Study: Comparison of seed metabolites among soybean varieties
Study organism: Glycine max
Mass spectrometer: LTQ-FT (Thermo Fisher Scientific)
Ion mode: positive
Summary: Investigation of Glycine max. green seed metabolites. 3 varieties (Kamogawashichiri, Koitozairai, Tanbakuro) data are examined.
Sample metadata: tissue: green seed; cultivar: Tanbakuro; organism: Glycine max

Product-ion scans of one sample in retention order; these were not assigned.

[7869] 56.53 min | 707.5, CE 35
(595.5 100)
(596.6 25)
(317.3 6)
(577.4 2)
(335.5 2)

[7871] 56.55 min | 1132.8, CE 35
(1101.5 100)
(1043.6 6)
(665.4 3)
(1102.6 3)
(1083.8 2)

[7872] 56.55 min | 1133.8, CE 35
(1101.5 100)
(1102.5 47)
(1043.5 3)
(1044.6 2)
(892.2 2)

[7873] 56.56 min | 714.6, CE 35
(696.4 100)
(534.5 15)
(573.6 6)
(697.4 6)
(599.4 5)
(516.5 3)
(552.0 2)

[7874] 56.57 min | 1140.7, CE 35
(1081.6 100)
(1082.7 50)
(1121.6 33)
(1122.7 20)
(1083.7 14)
(1123.8 7)
(1084.7 6)
(1053.7 5)
(1010.6 4)
(1054.8 3)
(1111.8 3)
(1124.9 2)

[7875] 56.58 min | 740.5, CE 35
(597.5 100)
(595.4 99)
(306.5 77)
(596.5 60)
(337.5 41)
(598.5 32)
(317.1 11)
(599.4 10)
(627.7 6)
(707.4 6)
(721.9 5)
(708.6 5)
(600.0 5)
(543.9 3)

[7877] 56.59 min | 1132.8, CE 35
(1101.5 100)
(1043.6 4)
(665.4 3)
(1102.5 2)

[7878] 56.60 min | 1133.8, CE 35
(1101.5 100)
(1102.5 44)
(1043.6 3)

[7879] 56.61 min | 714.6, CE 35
(696.4 100)
(534.4 16)
(697.5 5)
(573.4 5)
(599.6 3)
(552.3 2)

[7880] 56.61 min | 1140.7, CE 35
(1081.7 100)
(1082.7 54)
(1121.7 41)
(1083.7 24)
(1122.7 21)
(1123.8 7)
(1084.7 6)
(1124.8 4)
(1010.6 3)
(1053.6 3)
(1111.5 3)
(1011.5 3)
(1054.7 2)

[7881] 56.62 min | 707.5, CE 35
(595.5 100)
(596.6 23)
(317.3 4)
(335.4 3)
(577.7 3)
(613.6 3)

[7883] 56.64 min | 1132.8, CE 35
(1101.5 100)
(1043.6 4)
(665.3 3)
(1083.6 2)

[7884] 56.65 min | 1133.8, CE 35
(1101.5 100)
(1102.5 43)
(1043.7 3)

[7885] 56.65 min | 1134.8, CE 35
(1101.5 100)
(1102.6 77)
(1103.5 16)
(1044.5 3)

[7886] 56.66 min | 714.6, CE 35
(696.3 100)
(573.5 18)
(534.4 15)
(599.5 9)
(574.6 9)
(697.4 8)
(516.5 4)

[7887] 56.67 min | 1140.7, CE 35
(1081.7 100)
(1082.7 56)
(1121.7 39)
(1083.7 21)
(1122.7 19)
(1084.8 7)
(1123.7 6)
(1010.5 4)
(1054.8 3)
(1124.7 3)
(1053.7 2)

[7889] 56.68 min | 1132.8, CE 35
(1101.5 100)
(1043.5 5)
(665.3 3)

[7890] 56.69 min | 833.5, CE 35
(573.5 100)
(553.5 9)
(317.3 8)
(313.5 3)
(554.2 2)

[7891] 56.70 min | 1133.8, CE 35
(1101.5 100)
(1102.5 47)
(1043.5 3)
(665.4 2)
(1044.5 2)

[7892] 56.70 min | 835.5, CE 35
(575.6 100)
(574.5 52)
(573.5 31)
(317.4 7)
(313.3 3)

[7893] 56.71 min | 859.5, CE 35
(599.5 100)
(600.5 5)
(317.3 3)
(597.3 3)
(842.7 2)

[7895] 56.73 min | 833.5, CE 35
(573.5 100)
(317.4 10)
(554.2 6)
(553.6 5)
(313.2 3)
(815.4 2)
(335.3 2)

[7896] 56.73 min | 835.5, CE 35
(575.6 100)
(574.5 61)
(573.5 35)
(317.5 6)
(802.7 4)
(313.5 3)
(318.3 2)
(794.8 2)
(319.5 2)

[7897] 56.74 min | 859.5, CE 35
(599.6 100)
(600.6 5)
(597.6 3)
(841.6 3)
(337.6 2)

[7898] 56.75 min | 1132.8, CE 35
(1101.5 100)
(665.3 4)
(1043.4 3)
(1102.5 3)

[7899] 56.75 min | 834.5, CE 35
(573.5 100)
(574.6 30)
(317.3 9)
(313.4 5)
(555.4 2)

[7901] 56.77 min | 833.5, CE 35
(573.6 100)
(317.4 7)
(553.7 5)
(802.7 4)
(809.7 3)
(781.6 2)
(805.0 2)

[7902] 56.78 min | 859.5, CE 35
(599.5 100)
(600.7 10)
(337.2 3)
(597.6 3)

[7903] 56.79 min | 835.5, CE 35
(575.6 100)
(574.5 51)
(573.5 21)
(317.3 8)
(754.1 4)
(313.3 3)
(318.4 3)
(793.7 3)
(704.3 2)
(553.9 2)
(816.6 2)
(682.6 2)

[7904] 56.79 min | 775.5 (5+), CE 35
(945.2 100)
(937.3 24)
(951.8 17)
(936.7 13)
(927.2 10)
(952.7 9)
(942.4 7)
(941.7 7)
(941.0 5)
(894.5 3)
(750.4 3)
(756.0 3)
(938.1 2)
(916.8 2)

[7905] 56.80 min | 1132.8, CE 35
(1101.5 100)
(1043.5 3)
(1102.2 2)

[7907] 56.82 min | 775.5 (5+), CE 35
(945.4 100)
(944.6 41)
(936.8 30)
(952.0 26)
(937.5 22)
(927.5 10)
(942.0 9)
(941.2 7)
(952.8 7)
(938.3 6)
(755.7 6)
(930.3 5)
(926.8 5)
(940.4 5)

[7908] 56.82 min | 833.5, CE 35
(573.5 100)
(553.4 9)
(317.3 8)
(759.4 5)
(809.4 4)
(313.1 4)
(738.9 4)
(752.8 3)
(811.0 3)
(813.2 3)
(335.2 3)
(555.1 3)
(758.2 2)
(760.1 2)

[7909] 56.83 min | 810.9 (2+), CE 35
(736.4 100)
(680.1 92)
(737.2 79)
(1164.6 33)
(1165.6 22)
(722.6 21)
(666.1 20)
(787.9 16)
(681.1 15)
(1065.6 13)
(1221.6 12)
(788.6 12)
(727.7 12)
(738.0 12)

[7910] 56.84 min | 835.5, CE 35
(575.6 100)
(574.7 78)
(573.5 19)
(802.6 16)
(317.5 7)
(313.4 6)
(752.4 6)
(810.8 6)
(792.5 5)
(816.1 5)
(811.6 5)
(753.4 4)
(696.0 3)
(504.5 3)

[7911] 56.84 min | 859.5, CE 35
(599.5 100)
(600.7 8)
(841.0 6)
(615.5 3)
(781.9 2)
(283.0 2)

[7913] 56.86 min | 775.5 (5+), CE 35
(945.5 100)
(944.8 57)
(936.9 41)
(937.7 27)
(951.8 24)
(941.5 20)
(952.7 19)
(942.3 16)
(927.2 14)
(749.9 9)
(930.6 7)
(929.9 6)
(938.5 5)
(756.1 5)

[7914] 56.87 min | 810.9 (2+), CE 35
(736.7 100)
(680.1 55)
(788.1 19)
(737.6 18)
(1164.6 18)
(666.2 18)
(681.1 12)
(723.1 10)
(1165.6 10)
(1065.5 9)
(1221.6 8)
(1222.7 7)
(722.5 7)
(1166.7 6)

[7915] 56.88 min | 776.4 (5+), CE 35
(945.3 100)
(944.6 36)
(937.4 28)
(951.7 18)
(952.4 11)
(927.2 9)
(936.6 8)
(940.9 8)
(941.6 8)
(928.0 5)
(933.1 4)
(953.0 4)
(926.5 4)
(894.8 3)

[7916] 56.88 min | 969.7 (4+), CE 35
(923.3 100)
(1201.4 88)
(946.4 42)
(1202.0 36)
(1186.7 34)
(1259.4 27)
(1192.8 26)
(944.7 26)
(1191.9 23)
(951.8 21)
(940.0 21)
(1140.3 20)
(1235.6 19)
(937.2 19)

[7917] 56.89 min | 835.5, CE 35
(575.6 100)
(574.6 82)
(573.7 39)
(804.3 11)
(318.4 7)
(604.0 7)
(682.8 7)
(743.7 7)
(797.6 7)
(565.3 5)
(576.6 5)
(753.0 5)
(538.2 5)
(815.4 5)

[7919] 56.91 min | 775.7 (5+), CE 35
(944.9 100)
(936.8 37)
(952.2 25)
(945.7 24)
(941.9 22)
(937.7 21)
(940.6 10)
(927.0 10)
(930.0 8)
(932.9 5)
(761.2 5)
(749.8 4)
(834.2 4)
(951.4 4)

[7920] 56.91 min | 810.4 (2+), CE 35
(736.7 100)
(680.1 60)
(788.2 20)
(737.6 20)
(1164.6 19)
(722.7 16)
(666.2 15)
(1165.6 12)
(1221.7 10)
(793.7 9)
(994.5 8)
(1065.6 7)
(681.0 7)
(728.1 7)

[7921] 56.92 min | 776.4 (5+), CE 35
(945.2 100)
(937.0 26)
(952.4 13)
(951.8 11)
(944.5 9)
(927.4 8)
(937.9 7)
(941.4 7)
(953.1 4)
(942.2 4)
(749.7 3)
(756.3 3)
(940.4 3)
(750.5 3)

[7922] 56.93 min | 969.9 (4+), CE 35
(923.3 100)
(1201.1 70)
(1201.8 60)
(1192.0 48)
(1254.0 35)
(1202.8 34)
(1260.2 26)
(946.3 23)
(1259.5 23)
(939.5 22)
(944.3 21)
(937.1 19)
(940.6 17)
(1221.3 17)

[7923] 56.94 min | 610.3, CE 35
(448.3 100)
(397.3 95)
(398.3 27)
(449.3 25)
(577.4 23)
(365.2 17)
(195.1 15)
(436.2 12)
(396.5 11)
(368.2 10)
(236.2 6)
(578.3 5)
(395.4 5)
(399.4 4)

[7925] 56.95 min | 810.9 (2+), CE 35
(736.6 100)
(680.1 63)
(1164.6 20)
(666.1 19)
(788.1 18)
(737.5 17)
(722.7 16)
(681.1 12)
(1165.6 12)
(1221.6 9)
(793.7 7)
(1065.5 7)
(738.1 6)
(1222.6 5)

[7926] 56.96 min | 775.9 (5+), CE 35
(945.2 100)
(936.9 24)
(951.8 18)
(937.6 13)
(942.2 9)
(944.5 8)
(952.6 8)
(750.0 7)
(927.1 7)
(941.3 7)
(929.9 5)
(946.2 5)
(756.1 4)
(927.9 3)

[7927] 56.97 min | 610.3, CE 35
(448.3 100)
(397.3 100)
(449.3 28)
(577.4 26)
(398.3 25)
(195.2 15)
(436.3 13)
(365.1 12)
(368.3 9)
(396.4 8)
(578.4 8)
(236.2 7)
(366.3 6)
(434.3 5)

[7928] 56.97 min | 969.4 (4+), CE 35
(1201.4 100)
(923.1 72)
(1191.9 52)
(1202.2 42)
(937.3 40)
(1259.4 39)
(918.6 37)
(952.2 34)
(944.6 31)
(941.6 26)
(946.9 21)
(1192.7 21)
(1249.2 19)
(923.8 19)

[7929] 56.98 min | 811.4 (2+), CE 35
(737.2 100)
(736.5 99)
(680.1 91)
(788.2 31)
(1164.6 30)
(666.1 26)
(1165.7 21)
(793.6 18)
(681.1 18)
(722.4 17)
(723.1 12)
(1065.6 12)
(1221.8 11)
(1222.7 11)

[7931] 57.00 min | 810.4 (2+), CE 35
(736.6 100)
(680.1 47)
(737.6 20)
(788.2 18)
(1164.6 18)
(722.7 14)
(681.1 13)
(1165.7 11)
(666.0 10)
(1065.5 10)
(1221.7 9)
(794.0 8)
(727.8 5)
(1222.7 5)

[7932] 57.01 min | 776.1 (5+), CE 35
(944.8 100)
(945.4 75)
(937.3 61)
(951.8 29)
(927.2 16)
(936.6 13)
(942.6 13)
(946.2 10)
(928.1 10)
(749.7 10)
(941.1 9)
(952.8 9)
(930.3 6)
(894.4 5)

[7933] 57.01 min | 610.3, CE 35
(448.3 100)
(397.3 95)
(577.3 28)
(449.3 25)
(398.3 25)
(396.5 15)
(195.1 15)
(436.2 14)
(365.3 14)
(368.4 12)
(236.2 9)
(578.4 8)
(395.3 7)
(366.3 5)

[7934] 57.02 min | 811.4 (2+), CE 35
(736.7 100)
(680.1 63)
(737.6 22)
(1164.7 22)
(788.1 16)
(722.7 15)
(681.2 15)
(1165.7 14)
(665.9 11)
(1221.6 10)
(666.7 9)
(793.7 9)
(1065.5 7)
(789.1 7)

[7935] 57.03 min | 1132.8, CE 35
(1101.5 100)
(1043.4 5)
(665.6 4)
(1102.3 3)
(970.5 2)
